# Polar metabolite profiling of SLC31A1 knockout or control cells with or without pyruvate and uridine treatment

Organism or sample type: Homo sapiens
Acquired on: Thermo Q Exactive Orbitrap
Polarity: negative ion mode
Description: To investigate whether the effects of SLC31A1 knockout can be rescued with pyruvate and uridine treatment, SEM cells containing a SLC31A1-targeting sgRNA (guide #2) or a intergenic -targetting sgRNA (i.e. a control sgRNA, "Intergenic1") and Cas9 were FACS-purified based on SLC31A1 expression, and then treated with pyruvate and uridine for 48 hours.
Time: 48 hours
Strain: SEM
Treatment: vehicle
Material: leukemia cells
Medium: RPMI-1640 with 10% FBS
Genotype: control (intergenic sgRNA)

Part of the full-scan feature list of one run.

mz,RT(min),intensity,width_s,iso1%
164.028,6.94,1.1e5,9,-
271.058,6.94,1.0e5,6,-
134.049,6.94,1.0e5,7,-
334.991,6.94,9.7e4,4,-
452.042,6.94,8.7e4,12,-
523.074,6.94,7.9e4,6,-
134.025,6.94,7.9e4,12,-
296.476,6.94,7.3e4,9,-
363.038,6.96,5.8e5,11,-
555.022,6.96,2.9e5,15,26
378.989,6.96,2.6e5,16,-
291.008,6.96,2.3e5,20,-
361.023,6.96,2.3e5,9,-
608.976,6.96,8.8e4,10,-
390.037,6.96,1.3e6,7,-
120.999,6.96,1.1e6,22,-
289.029,6.96,1.0e6,18,14
122.086,6.96,9.9e5,15,-
163.061,6.96,6.9e5,19,-
287.041,6.96,6.5e5,21,-
71.014,6.96,5.9e5,12,-
189.041,6.96,3.7e5,19,-
377.073,6.96,3.2e5,19,23
518.963,6.96,2.8e5,11,36
72.993,6.96,2.6e5,10,-
245.039,6.96,2.5e5,18,-
315.036,6.96,2.3e5,20,-
114.020,6.96,2.0e5,51,-
203.020,6.96,1.9e5,18,-
200.998,6.96,1.8e5,61,-
353.037,6.96,1.7e5,15,-
161.046,6.96,1.5e5,10,-
176.028,6.96,1.2e5,39,-
96.009,6.96,1.2e5,13,-
503.050,6.96,1.1e5,14,-
182.046,6.96,9.8e4,9,-
244.047,6.96,9.7e4,4,-
347.044,6.96,8.8e4,7,-
145.051,6.96,8.6e4,6,-
91.249,6.96,8.4e4,12,-
74.991,6.96,7.9e4,12,-
270.101,6.96,7.7e4,6,-
161.009,6.99,1.1e6,22,-
321.001,6.99,1.0e6,20,-
151.051,6.99,3.7e5,19,-
289.056,6.99,2.7e5,19,-
139.999,6.99,2.1e5,28,-
417.069,6.99,2.0e5,19,-
73.029,6.99,1.7e5,34,-
298.003,6.99,1.7e5,16,-
169.062,6.99,1.7e5,21,-
423.058,6.99,1.6e5,22,-
289.037,6.99,1.5e5,7,-
130.999,6.99,1.2e5,9,-
322.997,6.99,1.1e5,17,-
152.035,6.99,1.1e5,9,-
406.993,6.99,1.1e5,9,-
201.088,6.99,1.0e5,21,-
232.006,6.99,1.0e5,6,-
315.072,6.99,9.1e4,19,-
299.041,6.99,8.4e4,3,-
378.032,6.99,7.5e4,12,-
431.095,7.01,1.7e5,22,-
305.052,7.01,5.3e5,51,-
152.996,7.01,3.5e5,16,-
200.057,7.01,2.1e5,24,-
124.988,7.01,1.4e5,9,-
77.013,7.01,1.4e5,12,-
185.009,7.01,1.2e5,12,-
386.973,7.01,1.0e5,18,-
199.171,7.01,8.0e4,6,-
113.024,7.04,4.8e5,13,-
76.012,7.04,3.7e5,21,-
319.988,7.04,2.1e5,11,-
126.020,7.04,1.7e5,45,-
157.014,7.04,1.4e5,10,-
174.041,7.04,1.3e5,6,-
579.001,7.06,7.8e4,10,-
275.041,7.06,8.6e5,22,-
249.062,7.06,8.4e5,42,-
275.997,7.06,6.4e5,17,-
322.004,7.06,5.8e5,16,-
174.013,7.06,4.8e5,27,-
215.020,7.06,4.7e5,40,-
245.030,7.06,3.9e5,55,-
397.042,7.06,3.0e5,16,15
167.005,7.06,2.9e5,15,-
304.068,7.06,2.7e5,18,-
237.062,7.06,2.2e5,12,-
381.990,7.06,2.2e5,33,-
288.917,7.06,1.9e5,50,-
477.069,7.06,1.9e5,3,-
203.056,7.06,1.8e5,22,-
405.068,7.06,1.6e5,24,-
122.007,7.06,1.6e5,21,-
213.041,7.06,1.4e5,48,-
294.994,7.06,1.4e5,21,-
465.069,7.06,1.4e5,10,-
313.056,7.06,1.4e5,18,-
266.060,7.06,1.1e5,13,-
156.996,7.06,9.5e4,6,-
142.051,7.06,9.3e4,6,-
273.025,7.06,9.0e4,6,-
288.044,7.06,8.6e4,12,-
258.062,7.06,8.5e4,15,-
283.046,7.06,8.1e4,16,-
388.093,7.06,8.1e4,7,-
447.059,7.06,8.0e4,6,-
329.052,7.06,7.5e4,21,-
241.021,7.08,3.3e5,15,-
85.030,7.09,1.0e6,51,-
120.070,7.09,4.9e5,18,-
275.004,7.09,3.7e5,12,-
169.014,7.09,3.3e5,30,-
150.002,7.09,3.3e5,24,-
199.025,7.09,3.2e5,24,-
125.024,7.09,3.2e5,60,-
235.046,7.09,2.6e5,19,-
228.997,7.09,2.4e5,21,-
349.078,7.09,1.9e5,35,-
74.025,7.09,1.8e5,60,-
307.067,7.09,1.7e5,58,-
183.988,7.09,1.6e5,37,-
123.015,7.09,1.5e5,10,-
232.007,7.09,1.4e5,6,-
485.078,7.09,1.4e5,10,-
100.012,7.09,9.0e4,12,-
255.062,7.11,1.3e5,17,-
292.011,7.11,1.2e5,18,-
380.986,7.11,1.3e6,39,-
335.062,7.11,1.2e6,22,-
265.057,7.11,8.5e5,32,-
231.051,7.11,8.0e5,32,-
217.036,7.11,7.6e5,31,-
141.019,7.11,7.1e5,37,-
278.013,7.11,3.5e5,19,-
351.012,7.11,3.3e5,63,26
143.035,7.11,2.7e5,39,-
271.046,7.11,2.6e5,15,-
72.993,7.11,2.6e5,48,-
115.059,7.11,2.3e5,19,-
389.091,7.11,2.2e5,6,-
317.052,7.11,2.1e5,22,-
159.030,7.11,1.9e5,57,-
137.025,7.11,1.6e5,52,-
563.108,7.11,1.4e5,18,-
155.035,7.11,1.3e5,40,-
495.063,7.11,1.2e5,22,-
125.002,7.11,1.2e5,18,-
250.065,7.11,1.1e5,17,-
373.022,7.11,1.1e5,6,-
475.070,7.11,1.0e5,15,-
115.040,7.11,1.0e5,42,-
154.981,7.11,9.3e4,6,-
345.065,7.11,9.2e4,12,-
505.102,7.11,7.5e4,4,-
535.112,7.11,7.4e4,22,-
230.010,7.13,8.5e5,15,16
287.058,7.13,4.6e5,21,16
409.044,7.13,2.6e5,46,-
493.064,7.13,1.7e5,17,-
359.062,7.13,1.7e5,26,-
232.052,7.13,1.7e5,6,-
431.065,7.13,1.3e5,16,-
286.061,7.13,1.1e5,15,-
790.943,7.14,1.2e6,6,-
350.976,7.14,1.0e6,6,-
233.048,7.14,8.1e5,7,3
276.988,7.14,7.0e5,6,-
189.022,7.14,6.1e5,13,-
193.024,7.14,2.9e5,24,-
153.991,7.14,1.6e5,10,-
231.982,7.14,1.6e5,4,-
433.063,7.14,1.5e5,20,-
197.977,7.14,1.5e5,7,-
309.985,7.14,1.4e5,7,-
154.996,7.14,1.3e5,12,-
251.077,7.14,1.3e5,22,-
151.026,7.14,1.2e5,21,-
124.040,7.14,1.2e5,19,-
242.982,7.14,1.1e5,6,-
233.067,7.14,1.0e5,6,-
321.985,7.14,1.0e5,7,-
254.015,7.14,9.0e4,6,-
447.077,7.14,8.6e4,12,-
395.049,7.14,8.4e4,4,-
151.061,7.16,4.3e5,16,-
136.040,7.16,2.6e5,73,-
368.011,7.16,2.3e5,42,-
343.067,7.16,2.0e5,13,-
382.982,7.16,1.7e5,8,-
124.988,7.16,1.2e5,10,-
174.041,7.16,1.2e5,16,-
463.083,7.16,8.0e4,37,-
347.026,7.16,7.4e4,4,-
426.938,7.18,6.7e5,6,-
416.948,7.18,5.5e5,3,-
275.980,7.18,4.9e5,6,-
273.977,7.18,4.9e5,7,-
460.078,7.18,4.6e5,23,-
303.975,7.18,4.5e5,3,-
261.980,7.18,2.5e5,3,-
398.959,7.18,2.2e5,7,-
428.936,7.18,1.1e5,6,-
259.046,7.19,8.3e5,41,-
243.051,7.19,8.3e5,40,14
242.028,7.19,3.4e5,24,21
225.041,7.19,1.8e5,10,-
369.003,7.19,1.6e5,34,27
393.068,7.19,1.4e5,33,-
127.040,7.19,1.3e5,39,-
423.080,7.19,9.7e4,4,-
573.093,7.19,8.8e4,28,-
249.026,7.19,8.4e4,6,-
478.100,7.19,7.6e4,10,-
84.009,7.19,7.5e4,6,-
219.040,7.19,7.3e4,10,-
367.007,7.20,1.5e6,64,-
294.055,7.20,1.8e5,41,-
545.113,7.20,7.5e4,13,42
531.117,7.21,6.3e5,23,-
187.025,7.21,5.5e5,42,-
144.030,7.21,1.6e5,55,-
260.054,7.21,1.4e5,15,-
96.009,7.21,1.3e5,28,-
405.028,7.21,1.2e5,18,-
453.089,7.23,7.0e5,21,17
153.020,7.23,6.8e5,31,-
172.033,7.23,6.1e5,24,-
263.066,7.23,5.8e5,21,13
487.094,7.23,3.4e5,18,20
183.030,7.23,3.1e5,45,-
297.047,7.23,2.6e5,18,-
469.084,7.23,2.3e5,27,20
98.025,7.23,2.2e5,60,-
214.036,7.23,2.2e5,21,-
261.076,7.23,2.1e5,9,-
187.098,7.23,1.6e5,31,-
129.030,7.23,1.2e5,10,-
241.036,7.23,1.1e5,39,-
276.073,7.23,1.0e5,39,-
246.005,7.23,7.4e4,10,-
530.121,7.25,1.5e5,21,-
218.036,7.26,1.0e6,16,-
197.996,7.26,1.4e5,7,-
253.002,7.26,1.3e5,12,-
151.994,7.26,1.1e5,36,-
171.103,7.26,1.0e5,22,-
375.057,7.26,9.2e4,20,-
154.996,7.26,7.8e4,6,-
180.067,7.28,1.3e6,16,10
170.994,7.28,4.4e5,27,-
220.035,7.28,2.9e5,15,-
301.069,7.28,1.7e5,20,-
471.100,7.28,1.0e5,27,-
189.091,7.28,9.9e4,7,-
251.041,7.28,9.8e4,21,-
167.035,7.28,8.7e4,10,-
185.046,7.28,7.7e4,19,-
190.094,7.31,1.4e6,15,-
164.989,7.31,3.8e5,40,-
183.000,7.31,2.5e5,40,-
532.121,7.31,1.3e5,22,-
152.036,7.31,1.1e5,30,-
109.029,7.31,9.6e4,36,-
131.016,7.31,9.0e4,7,-
219.015,7.31,9.0e4,7,-
382.984,7.31,8.1e4,19,-
375.075,7.33,1.4e6,19,14
304.037,7.33,4.6e5,24,-
374.078,7.33,3.6e5,20,-
102.020,7.33,3.4e5,48,-
320.044,7.33,2.7e5,16,-
219.176,7.33,2.2e5,45,-
105.048,7.33,1.3e5,12,-
347.063,7.33,1.3e5,27,-
449.057,7.33,1.2e5,18,-
225.004,7.33,1.1e5,12,-
172.958,7.33,1.0e5,10,-
170.046,7.33,1.0e5,15,-
156.030,7.33,9.8e4,12,-
405.048,7.33,9.7e4,30,-
139.005,7.33,9.1e4,10,-
347.044,7.33,8.7e4,7,-
515.088,7.33,8.1e4,24,-
345.083,7.35,3.0e5,36,-
406.044,7.35,2.3e5,29,24
458.903,7.35,1.2e5,26,-
480.089,7.35,8.1e4,21,-
193.036,7.36,3.6e5,43,-
221.031,7.36,2.2e5,30,-
425.058,7.36,1.8e5,20,-
125.007,7.36,1.6e5,55,-
784.155,7.36,1.5e5,12,-
237.125,7.36,1.4e5,46,-
474.087,7.36,1.2e5,22,-
263.058,7.36,1.0e5,7,-
104.991,7.36,1.0e5,10,-
181.015,7.36,9.2e4,15,-
136.994,7.36,9.1e4,10,-
503.087,7.36,9.1e4,22,-
202.044,7.36,9.0e4,15,-
426.938,7.38,5.0e5,3,19
110.991,7.38,3.6e5,9,-
275.980,7.38,3.4e5,3,-
273.977,7.38,3.3e5,3,-
303.975,7.38,2.3e5,5,-
261.981,7.38,2.0e5,4,-
416.947,7.38,1.8e5,4,-
93.035,7.38,1.8e5,32,-
228.013,7.38,1.5e5,3,-
321.985,7.38,1.5e5,4,-
367.989,7.38,1.3e5,26,-
197.996,7.38,1.3e5,7,-
475.091,7.38,1.2e5,25,-
124.040,7.38,1.2e5,12,-
185.969,7.38,1.2e5,15,-
277.995,7.38,9.1e4,7,-
267.072,7.38,8.0e4,3,-
625.953,7.38,7.6e4,4,-
131.018,7.41,2.1e5,10,-
478.095,7.43,8.6e4,13,-
206.031,7.43,1.2e6,33,6
479.085,7.43,3.2e5,28,-
575.108,7.43,1.9e5,18,23
258.034,7.43,1.8e5,17,-
323.044,7.43,1.7e5,24,-
593.119,7.43,1.4e5,20,-
118.015,7.43,1.3e5,42,-
157.014,7.43,1.3e5,19,-
330.047,7.43,1.0e5,29,-
216.015,7.43,9.9e4,24,-
224.003,7.43,7.5e4,17,-
128.035,7.46,1.4e6,17,-
162.041,7.46,7.1e5,36,-
149.046,7.46,6.6e5,25,-
113.024,7.46,4.1e5,28,-
476.086,7.46,3.1e5,24,-
361.078,7.46,2.7e5,56,-
229.036,7.46,2.5e5,25,-
325.998,7.46,1.4e5,24,-
212.002,7.46,1.3e5,40,-
275.002,7.46,1.3e5,24,-
523.075,7.46,1.2e5,20,-
261.076,7.46,1.1e5,6,-
233.067,7.46,1.1e5,12,-
156.001,7.46,9.6e4,12,-
404.044,7.46,8.2e4,21,-
460.091,7.46,8.2e4,8,-
401.057,7.48,2.5e5,33,-
87.009,7.48,1.1e6,51,-
80.965,7.48,9.7e5,42,-
143.108,7.48,1.5e5,58,-
199.171,7.48,1.4e5,34,-
272.944,7.48,1.1e5,14,-
134.025,7.48,7.6e4,18,-
382.064,7.51,2.5e5,21,-
198.986,7.51,1.3e5,45,-
408.059,7.51,1.1e5,15,-
270.946,7.51,1.1e5,12,-
398.059,7.51,1.0e5,21,-
293.069,7.51,7.6e4,14,-
341.975,7.53,1.6e5,22,-
76.970,7.53,3.9e5,40,-
403.061,7.53,2.5e5,18,-
381.079,7.53,1.2e5,20,-
121.041,7.53,1.2e5,39,-
571.077,7.53,1.1e5,15,-
325.067,7.53,9.1e4,26,-
251.998,7.53,8.0e4,20,-
122.991,7.56,1.1e6,6,-
260.993,7.56,1.0e6,3,-
350.976,7.56,9.9e5,3,-
273.976,7.56,7.5e5,3,-
303.975,7.56,6.8e5,5,-
110.991,7.56,6.8e5,6,-
426.937,7.56,6.4e5,3,-
586.993,7.56,5.3e5,3,27
274.000,7.56,4.0e5,3,-
261.981,7.56,3.9e5,5,-
165.020,7.56,2.8e5,42,-
416.947,7.56,2.8e5,4,-
275.013,7.56,2.6e5,3,-
157.124,7.56,2.5e5,51,-
228.013,7.56,2.4e5,8,-
100.040,7.56,2.3e5,39,-
277.995,7.56,1.9e5,5,-
96.977,7.56,1.7e5,39,-
362.994,7.56,1.7e5,7,-
302.052,7.56,1.6e5,36,-
135.986,7.56,1.5e5,11,-
352.972,7.56,1.1e5,3,-
321.985,7.56,1.1e5,9,-
505.065,7.56,1.0e5,23,-
625.952,7.56,1.0e5,6,-
304.049,7.56,1.0e5,21,-
584.978,7.56,9.6e4,8,-
381.032,7.56,8.2e4,23,-
185.112,7.56,7.8e4,9,-
172.958,7.56,7.8e4,6,-
